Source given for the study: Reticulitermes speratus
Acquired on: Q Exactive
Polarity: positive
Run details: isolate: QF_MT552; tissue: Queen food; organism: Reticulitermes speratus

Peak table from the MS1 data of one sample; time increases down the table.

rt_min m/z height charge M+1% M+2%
18.54 304.2982 1.2e5 - - -
18.54 408.2231 1.1e5 - - -
18.54 420.2228 8.6e4 - - -
18.54 473.2149 8.5e4 - - -
18.54 532.2710 7.1e4 - - -
18.54 478.2283 5.9e4 - - -
18.54 299.2580 5.9e4 - - -
18.54 462.2337 5.1e4 - - -
18.54 366.2122 5.0e4 - - -
18.54 279.2318 4.4e4 - - -
18.54 269.1749 4.2e4 - - -
18.57 399.2592 2.7e5 1 43 -
18.57 482.3242 1.6e5 - - -
18.57 464.2491 7.2e4 - - -
18.57 513.2393 6.7e4 - - -
18.57 350.2171 5.1e4 - - -
18.57 255.2317 4.7e4 - - -
18.60 475.2944 2.6e5 - - -
18.60 401.2475 2.0e5 1 34 -
18.60 456.2633 1.8e5 - - -
18.60 459.3169 1.4e5 1 34 -
18.60 471.2268 1.3e5 - - -
18.60 511.2886 9.7e4 - - -
18.60 304.1896 9.1e4 - - -
18.60 433.3108 8.4e4 - - -
18.60 394.2434 6.0e4 - - -
18.60 446.2388 5.7e4 - - -
18.60 438.2334 5.1e4 - - -
18.60 394.2072 5.0e4 - - -
18.64 483.2241 8.7e4 - - -
18.64 320.1705 7.3e4 - - -
18.64 498.1891 6.0e4 - - -
18.67 590.1837 6.1e4 - - -
18.67 302.1965 4.5e4 - - -
18.71 320.3160 1.7e5 - - -
18.71 303.2898 1.3e5 1 31 -
18.71 289.9898 1.1e5 - - -
18.71 331.9735 7.0e4 - - -
18.71 243.0432 6.0e4 - - -
18.71 271.9163 5.8e4 - - -
18.71 247.9432 5.4e4 - - -
18.75 287.2373 5.8e4 - - -
18.75 454.2648 4.6e4 - - -
18.75 269.0629 4.3e4 - - -
18.78 282.2791 2.7e5 1 21 -
18.78 380.0166 4.7e4 - - -
18.81 256.0869 1.8e5 - - -
18.81 304.2629 1.6e5 - - -
18.81 383.3158 8.8e4 - - -
18.81 360.2382 4.5e4 - - -
18.81 335.2218 4.2e4 - - -
18.84 418.3527 2.2e5 - - -
18.84 302.9720 5.8e4 - - -
18.84 304.2008 4.9e4 - - -
18.87 330.9659 9.3e4 - - -
18.87 285.1541 6.0e4 - - -
18.87 329.0405 4.8e4 - - -
18.87 527.8589 4.7e4 - - -
18.87 448.3635 4.6e4 - - -
18.90 251.1432 9.0e4 - - -
18.90 287.2379 6.1e4 - - -
18.93 571.1218 5.1e4 - - -
18.93 359.3059 5.1e4 - - -
18.93 477.2234 5.1e4 - - -
18.93 247.0865 4.2e4 - - -
18.96 242.0348 1.6e5 - - -
18.96 345.0181 5.0e4 - - -
18.96 304.2819 4.9e4 - - -
19.06 476.3582 7.5e4 - - -
19.12 237.0913 1.5e5 - - -
19.12 453.3940 5.5e4 - - -
19.12 533.3415 4.3e4 - - -
19.12 273.1851 4.3e4 - - -
19.15 457.2850 2.8e5 1 25 -
19.15 476.3172 1.6e5 - - -
19.15 394.2174 1.4e5 1 25 -
19.15 433.3108 9.2e4 - - -
19.15 438.2544 6.5e4 - - -
19.15 575.2327 6.2e4 - - -
19.15 304.2868 4.2e4 - - -
19.19 332.9597 9.6e4 - - -
19.19 358.9955 5.2e4 - - -
19.19 379.2042 4.8e4 - - -
19.22 238.0637 7.9e4 - - -
19.22 331.9737 7.4e4 - - -
19.22 312.9429 7.0e4 - - -
19.22 276.1210 5.2e4 - - -
19.25 410.2115 1.6e5 1 45 -
19.25 441.2527 1.2e5 1 32 -
19.25 374.3265 7.8e4 - - -
19.25 373.9629 6.1e4 - - -
19.25 487.3211 5.8e4 1 49 -
19.25 295.0034 4.6e4 - - -
19.25 573.9003 4.4e4 - - -
19.25 379.2821 4.3e4 - - -
19.28 404.1590 2.1e5 1 34 -
19.28 297.0826 1.2e5 - - -
19.28 470.4204 4.3e4 - - -
19.31 304.2628 2.1e5 - - -
19.31 252.2170 5.3e4 - - -
